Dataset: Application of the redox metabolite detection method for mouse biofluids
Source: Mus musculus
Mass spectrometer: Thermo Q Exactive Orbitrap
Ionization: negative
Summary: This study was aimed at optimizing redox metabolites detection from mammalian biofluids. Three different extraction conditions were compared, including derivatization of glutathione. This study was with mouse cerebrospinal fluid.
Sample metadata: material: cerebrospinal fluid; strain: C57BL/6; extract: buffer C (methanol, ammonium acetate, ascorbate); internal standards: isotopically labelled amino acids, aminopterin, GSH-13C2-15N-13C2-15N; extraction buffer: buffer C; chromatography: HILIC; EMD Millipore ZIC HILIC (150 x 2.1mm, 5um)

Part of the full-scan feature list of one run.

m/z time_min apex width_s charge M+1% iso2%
166.044 6.99 2.1e4 12 - - -
77.970 6.99 2.0e4 27 - - -
87.045 7.02 1.7e5 81 - - -
152.996 7.02 1.1e5 12 - - -
152.981 7.02 8.5e4 65 - - -
159.103 7.02 2.2e4 42 - - -
177.041 7.02 2.0e4 14 - - -
274.057 7.04 5.1e4 14 - - -
187.098 7.05 1.2e5 15 - - -
347.026 7.05 1.1e5 23 1 17 -
394.965 7.05 1.0e5 3 - - -
298.943 7.05 7.6e4 2 - - -
129.014 7.05 3.4e4 15 - - -
232.925 7.05 2.9e4 5 - - -
211.134 7.05 2.8e4 15 - - -
258.921 7.05 2.8e4 23 - - -
156.943 7.05 2.6e4 30 - - -
125.097 7.05 2.5e4 20 - - -
166.051 7.05 2.3e4 14 - - -
141.019 7.05 2.2e4 18 - - -
139.077 7.05 2.2e4 17 - - -
116.072 7.07 1.7e5 20 - - -
244.046 7.07 4.7e4 15 - - -
305.212 7.07 3.3e4 27 - - -
146.046 7.07 3.0e4 24 - - -
130.087 7.07 2.0e4 23 - - -
230.067 7.07 1.9e4 8 - - -
122.968 7.10 5.7e4 35 - - -
181.062 7.10 3.0e4 17 - - -
192.973 7.10 3.0e4 27 - - -
199.073 7.12 6.4e4 18 - - -
188.939 7.12 4.4e4 29 - - -
183.103 7.12 3.4e4 65 - - -
275.041 7.12 3.1e4 14 - - -
299.044 7.12 2.3e4 4 - - -
237.052 7.12 2.1e4 8 - - -
136.033 7.12 1.9e4 6 - - -
226.996 7.15 9.1e4 26 - - -
93.019 7.15 4.3e4 20 - - -
231.051 7.15 2.5e4 3 - - -
108.046 7.15 2.2e4 9 - - -
90.028 7.15 2.1e4 15 - - -
184.968 7.15 2.1e4 9 - - -
183.078 7.17 8.2e4 18 - - -
236.005 7.17 5.4e4 18 - - -
159.030 7.17 5.1e4 18 - - -
140.978 7.17 4.7e4 41 - - -
114.936 7.17 4.7e4 24 - - -
137.967 7.17 4.0e4 36 - - -
408.060 7.17 3.8e4 6 - - -
258.062 7.17 3.3e4 8 - - -
154.947 7.17 3.3e4 54 - - -
207.139 7.17 2.4e4 62 - - -
151.077 7.17 2.3e4 17 - - -
228.052 7.17 2.3e4 11 - - -
165.997 7.17 2.2e4 23 - - -
293.051 7.17 2.0e4 5 - - -
96.977 7.20 1.2e5 27 - - -
215.020 7.20 4.1e4 15 - - -
265.056 7.20 3.8e4 9 - - -
228.932 7.20 3.5e4 28 - - -
107.050 7.20 3.5e4 56 - - -
206.950 7.20 3.3e4 27 - - -
123.009 7.20 2.3e4 12 - - -
409.043 7.22 4.1e4 5 - - -
268.046 7.22 3.0e4 8 - - -
427.054 7.22 2.0e4 6 - - -
153.067 7.22 1.2e5 15 - - -
121.041 7.22 7.1e4 54 - - -
332.063 7.22 5.5e4 9 - - -
394.966 7.22 5.5e4 3 - - -
302.052 7.22 3.5e4 3 - - -
162.960 7.22 2.8e4 30 - - -
426.080 7.22 2.4e4 17 - - -
131.071 7.22 2.4e4 21 - - -
277.044 7.22 2.2e4 10 - - -
217.016 7.22 2.2e4 6 - - -
145.123 7.25 4.1e4 96 - - -
221.182 7.25 3.2e4 11 - - -
153.092 7.25 2.1e4 51 - - -
262.153 7.25 1.9e4 8 - - -
169.123 7.27 4.2e4 91 - - -
211.134 7.27 3.6e4 27 - - -
93.019 7.27 3.1e4 9 - - -
279.036 7.27 2.8e4 11 - - -
128.997 7.27 2.2e4 21 - - -
228.993 7.30 3.3e4 27 - - -
112.999 7.30 2.3e4 14 - - -
166.066 7.30 2.2e4 21 - - -
139.051 7.32 2.8e4 27 - - -
344.074 7.32 2.7e4 18 - - -
199.098 7.32 2.7e4 44 - - -
355.052 7.32 2.4e4 6 - - -
103.999 7.35 4.3e4 53 - - -
200.018 7.35 4.2e4 15 - - -
420.040 7.35 3.8e4 20 - - -
170.046 7.35 2.4e4 36 - - -
220.035 7.35 2.3e4 9 - - -
242.078 7.35 2.0e4 12 - - -
131.018 7.37 6.3e4 9 - - -
275.088 7.37 3.7e4 18 - - -
208.993 7.37 3.6e4 18 - - -
265.164 7.37 2.2e4 7 - - -
120.070 7.40 1.6e5 17 - - -
228.013 7.40 1.0e5 18 - - -
134.046 7.40 5.3e4 21 - - -
166.041 7.40 3.6e4 92 - - -
107.024 7.40 3.1e4 14 - - -
127.040 7.40 2.9e4 68 - - -
155.035 7.40 2.6e4 8 - - -
131.024 7.40 2.4e4 8 - - -
381.017 7.40 2.3e4 12 - - -
245.078 7.40 2.3e4 27 - - -
77.970 7.40 2.2e4 9 - - -
297.244 7.40 2.2e4 17 - - -
210.034 7.40 2.2e4 14 - - -
201.113 7.40 2.2e4 24 - - -
435.051 7.40 1.9e4 17 - - -
305.032 7.42 1.8e5 12 1 17 -
106.023 7.42 1.1e5 18 - - -
215.067 7.42 9.5e4 17 - - -
218.035 7.42 6.6e4 14 - - -
319.047 7.42 4.9e4 11 - - -
304.036 7.42 4.7e4 11 - - -
323.043 7.42 4.3e4 4 - - -
212.076 7.42 4.0e4 17 - - -
298.047 7.42 3.4e4 15 - - -
387.982 7.42 3.2e4 14 - - -
241.145 7.42 2.9e4 78 - - -
170.010 7.42 2.9e4 6 - - -
130.087 7.42 2.6e4 12 - - -
105.023 7.42 2.4e4 12 - - -
322.059 7.42 2.1e4 11 - - -
427.100 7.44 2.6e4 18 - - -
130.023 7.45 1.3e5 5 - - -
419.056 7.45 1.0e5 12 1 33 94
223.028 7.45 9.2e4 93 - - -
178.096 7.45 3.5e4 48 - - -
304.048 7.45 2.7e4 18 - - -
128.997 7.45 2.3e4 11 - - -
130.999 7.45 2.3e4 9 - - -
358.040 7.45 1.9e4 17 - - -
151.061 7.47 1.2e5 20 - - -
118.015 7.47 5.3e4 54 - - -
310.005 7.47 2.7e4 17 - - -
249.042 7.47 2.6e4 12 - - -
276.073 7.47 2.3e4 11 - - -
133.066 7.47 2.2e4 44 - - -
162.041 7.50 1.5e5 36 - - -
233.030 7.50 5.1e4 19 - - -
422.056 7.50 4.0e4 14 - - -
93.019 7.50 3.7e4 18 - - -
149.046 7.50 3.1e4 17 - - -
94.993 7.50 3.0e4 42 - - -
118.051 7.50 2.9e4 17 - - -
96.009 7.50 2.8e4 44 - - -
632.083 7.50 2.4e4 14 - - -
125.036 7.50 2.2e4 9 - - -
364.100 7.50 2.1e4 21 - - -
157.051 7.50 2.0e4 12 - - -
386.093 7.50 1.9e4 5 - - -
122.036 7.50 1.9e4 9 - - -
405.048 7.52 5.8e4 15 - - -
405.061 7.52 5.4e4 15 - - -
424.055 7.52 3.0e4 15 - - -
302.052 7.52 2.5e4 9 - - -
330.047 7.52 1.5e5 19 1 16 -
130.022 7.52 1.2e5 5 - - -
398.058 7.52 8.0e4 16 - - -
394.966 7.52 7.5e4 3 - - -
342.045 7.52 5.9e4 15 - - -
390.037 7.52 5.9e4 12 - - -
423.071 7.52 5.6e4 12 - - -
274.057 7.52 5.4e4 6 - - -
86.000 7.52 5.0e4 15 - - -
390.982 7.52 5.0e4 9 - - -
366.085 7.52 4.9e4 12 - - -
376.100 7.52 4.8e4 29 - - -
384.051 7.52 4.7e4 13 - - -
198.954 7.52 4.3e4 12 - - -
191.989 7.52 4.3e4 23 - - -
174.041 7.52 3.9e4 35 - - -
220.147 7.52 3.5e4 11 - - -
266.151 7.52 3.4e4 6 - - -
332.063 7.52 3.2e4 6 - - -
189.091 7.52 3.2e4 14 - - -
326.983 7.52 3.1e4 17 - - -
309.174 7.52 2.9e4 14 - - -
137.105 7.52 2.9e4 11 - - -
286.057 7.52 2.7e4 5 - - -
118.999 7.52 2.6e4 21 - - -
105.936 7.52 2.4e4 17 - - -
105.056 7.52 2.3e4 57 - - -
389.065 7.52 2.3e4 19 - - -
153.092 7.52 2.2e4 15 - - -
323.062 7.52 2.1e4 8 - - -
517.211 7.52 2.0e4 14 - - -
257.240 7.52 2.0e4 6 - - -
364.053 7.55 1.3e5 14 - - -
372.971 7.55 1.1e5 16 - - -
381.032 7.55 5.8e4 15 - - -
116.960 7.55 3.9e4 84 - - -
235.121 7.55 3.7e4 24 - - -
262.065 7.55 3.7e4 27 - - -
166.044 7.55 3.2e4 18 - - -
458.004 7.55 2.8e4 7 - - -
402.077 7.55 2.3e4 12 - - -
123.045 7.55 2.1e4 9 - - -
353.201 7.55 2.0e4 8 - - -
829.115 7.57 4.9e4 15 - - -
293.997 7.57 4.6e4 12 - - -
131.035 7.57 4.2e4 41 - - -
389.053 7.57 2.8e4 14 - - -
212.018 7.57 2.6e4 45 - - -
111.045 7.57 2.4e4 48 - - -
360.055 7.57 2.1e4 12 - - -
196.011 7.57 2.0e4 17 - - -
408.060 7.59 4.8e4 14 - - -
616.088 7.60 1.8e5 14 1 15 -
130.022 7.60 1.3e5 6 - - -
390.049 7.60 1.1e5 14 1 19 -
171.030 7.60 9.6e4 35 - - -
381.079 7.60 8.3e4 15 1 16 -
409.044 7.60 7.1e4 14 - - -
259.046 7.60 6.2e4 21 - - -
132.019 7.60 4.9e4 23 - - -
313.004 7.60 3.9e4 15 - - -
377.084 7.60 3.2e4 6 - - -
303.036 7.60 3.2e4 17 - - -
190.045 7.60 3.1e4 8 - - -
131.012 7.60 2.4e4 15 - - -
407.063 7.60 2.2e4 9 - - -
253.083 7.60 2.2e4 21 - - -
429.079 7.60 2.2e4 6 - - -
167.038 7.60 2.1e4 14 - - -
401.124 7.60 2.1e4 12 - - -
373.972 7.60 2.1e4 6 - - -
167.971 7.60 2.1e4 9 - - -
365.036 7.62 4.2e4 14 - - -
305.000 7.62 9.5e4 17 - - -
90.971 7.62 8.5e4 71 - - -
404.045 7.62 7.8e4 24 - - -
127.999 7.62 6.9e4 29 - - -
294.009 7.62 5.5e4 15 - - -
201.041 7.62 4.9e4 21 - - -
419.035 7.62 3.9e4 16 - - -
617.071 7.62 3.6e4 20 - - -
371.975 7.62 3.4e4 12 - - -
170.010 7.62 3.3e4 14 - - -
169.850 7.62 2.7e4 11 - - -
137.987 7.62 2.7e4 8 - - -
273.092 7.62 2.6e4 15 - - -
223.134 7.62 2.5e4 47 - - -
354.961 7.62 2.1e4 6 - - -
271.949 7.65 3.7e4 14 - - -
350.054 7.65 3.5e4 19 - - -
243.051 7.65 3.3e4 12 - - -
371.987 7.65 3.1e4 17 - - -
373.023 7.65 2.8e4 11 - - -
217.016 7.65 2.6e4 18 - - -
91.040 7.65 2.5e4 23 - - -
394.966 7.65 2.4e4 5 - - -
239.004 7.65 2.4e4 11 - - -
426.070 7.65 2.3e4 5 - - -
164.057 7.65 2.3e4 11 - - -
183.078 7.65 2.2e4 9 - - -
386.035 7.67 1.1e5 15 1 11 -
86.025 7.67 1.1e5 35 - - -
153.067 7.67 8.3e4 18 - - -
124.988 7.67 7.4e4 11 - - -
133.087 7.67 7.4e4 83 - - -
269.962 7.67 7.1e4 11 - - -
200.104 7.67 3.1e4 20 - - -
213.052 7.67 2.8e4 14 - - -
254.933 7.67 2.6e4 5 - - -
599.060 7.67 2.4e4 13 - - -
405.066 7.67 2.0e4 6 - - -
378.049 7.70 1.7e5 11 1 14 -
327.047 7.70 1.6e5 15 1 16 -
362.054 7.70 1.6e5 12 - - -
189.052 7.70 1.2e5 42 - - -
271.960 7.70 6.0e4 14 - - -
361.058 7.70 4.0e4 12 - - -
96.985 7.70 3.2e4 92 - - -
252.935 7.70 2.7e4 9 - - -
334.058 7.70 2.6e4 9 - - -
159.066 7.70 2.5e4 32 - - -
317.032 7.70 2.4e4 3 - - -
249.171 7.70 2.2e4 8 - - -
379.068 7.70 2.1e4 14 - - -
139.076 7.70 2.0e4 6 - - -
290.954 7.70 2.0e4 6 - - -
80.917 7.72 1.6e5 20 - - -
78.919 7.72 1.4e5 20 - - -
142.917 7.72 4.7e4 14 - - -
134.047 7.72 3.8e4 12 - - -
133.066 7.72 2.9e4 6 - - -
165.997 7.72 2.9e4 9 - - -
116.072 7.72 2.8e4 18 - - -
234.000 7.72 2.5e4 9 - - -
382.052 7.72 2.4e4 14 - - -
93.018 7.72 2.4e4 8 - - -
141.019 7.72 2.3e4 6 - - -
145.087 7.72 2.1e4 6 - - -
589.076 7.75 8.6e4 8 1 16 -
119.050 7.75 5.7e4 50 - - -
234.062 7.75 4.8e4 21 - - -
152.059 7.75 4.6e4 14 - - -
344.031 7.75 4.0e4 21 - - -
185.118 7.75 3.8e4 84 - - -
173.016 7.75 3.7e4 18 - - -
287.052 7.75 3.1e4 12 - - -
590.059 7.75 3.0e4 7 - - -
201.113 7.75 2.4e4 9 - - -
365.043 7.75 2.1e4 8 - - -
227.129 7.75 2.0e4 8 - - -
236.173 7.75 2.0e4 9 - - -
380.065 7.77 6.8e4 15 1 17 -
381.049 7.77 1.8e5 12 - - -
345.027 7.77 1.6e5 14 1 14 -
359.024 7.77 8.9e4 12 - - -
344.976 7.77 5.7e4 14 - - -
149.097 7.77 4.3e4 93 - - -
183.103 7.77 3.6e4 30 - - -
392.024 7.77 2.9e4 11 - - -
100.988 7.77 2.0e4 26 - - -
343.980 7.77 1.9e4 12 - - -
380.052 7.79 4.7e4 12 - - -
397.008 7.79 3.2e4 21 - - -
163.017 7.80 1.3e5 8 - - -
562.065 7.80 9.4e4 15 - - -
163.015 7.80 9.1e4 17 - - -
185.007 7.80 7.7e4 14 - - -
128.983 7.80 6.7e4 18 - - -
173.017 7.80 4.7e4 15 - - -
277.037 7.80 4.4e4 11 - - -
164.981 7.80 4.4e4 17 - - -
372.079 7.80 4.4e4 11 - - -
141.017 7.80 3.7e4 11 - - -
93.001 7.80 3.7e4 91 - - -
173.001 7.80 3.7e4 9 - - -
466.101 7.80 3.4e4 17 - - -
266.931 7.80 3.3e4 16 - - -
117.056 7.80 3.1e4 20 - - -
394.965 7.80 3.0e4 5 - - -
199.134 7.80 2.8e4 15 - - -
178.815 7.80 2.7e4 9 - - -
775.093 7.80 2.4e4 6 - - -
374.009 7.80 2.0e4 11 - - -
440.964 7.80 2.0e4 6 - - -
277.056 7.80 1.9e4 15 - - -
362.987 7.82 7.0e4 14 - - -
163.036 7.82 4.4e4 6 - - -
354.068 7.82 2.8e4 15 - - -
222.765 7.82 2.6e4 12 - - -
204.015 7.82 2.5e4 14 - - -
270.252 7.82 2.4e4 11 - - -
223.076 7.82 2.3e4 3 - - -
187.061 7.82 2.2e4 11 - - -
392.045 7.82 2.1e4 11 - - -
361.990 7.82 2.1e4 14 - - -
266.002 7.84 4.7e4 14 - - -
378.998 7.84 3.6e4 9 - - -
247.994 7.85 1.7e5 10 - - -
266.998 7.85 1.6e5 23 - - -
294.083 7.85 7.8e4 23 - - -
249.991 7.85 4.3e4 11 - - -
264.933 7.85 3.9e4 15 - - -
247.094 7.85 3.0e4 5 - - -
434.009 7.85 3.0e4 9 - - -
142.015 7.85 2.5e4 11 - - -
163.049 7.85 2.5e4 8 - - -
93.019 7.87 4.5e4 12 - - -
163.012 7.87 3.3e4 11 - - -
134.047 7.87 3.0e4 6 - - -
199.098 7.87 2.9e4 6 - - -
103.999 7.87 2.1e4 6 - - -
231.051 7.89 2.4e4 16 - - -
373.062 7.90 5.3e4 12 - - -
144.002 7.90 4.8e4 27 - - -
330.060 7.90 4.7e4 13 - - -
357.025 7.90 4.2e4 7 - - -
351.044 7.90 3.5e4 12 - - -
92.025 7.90 3.2e4 80 - - -
145.087 7.90 2.4e4 6 - - -
130.051 7.90 2.3e4 11 - - -
277.144 7.90 2.2e4 8 - - -
458.116 7.92 6.1e4 17 - - -
171.066 7.92 5.7e4 95 - - -
335.022 7.92 5.5e4 15 - - -
351.074 7.92 5.5e4 18 - - -
563.049 7.92 5.1e4 19 - - -
359.049 7.92 3.3e4 6 - - -
178.096 7.92 3.0e4 11 - - -
551.026 7.92 2.4e4 14 - - -
352.057 7.92 2.4e4 5 - - -
347.073 7.92 2.3e4 23 - - -
230.968 7.92 2.2e4 8 - - -
543.038 7.92 2.2e4 3 - - -
327.181 7.92 2.2e4 12 - - -
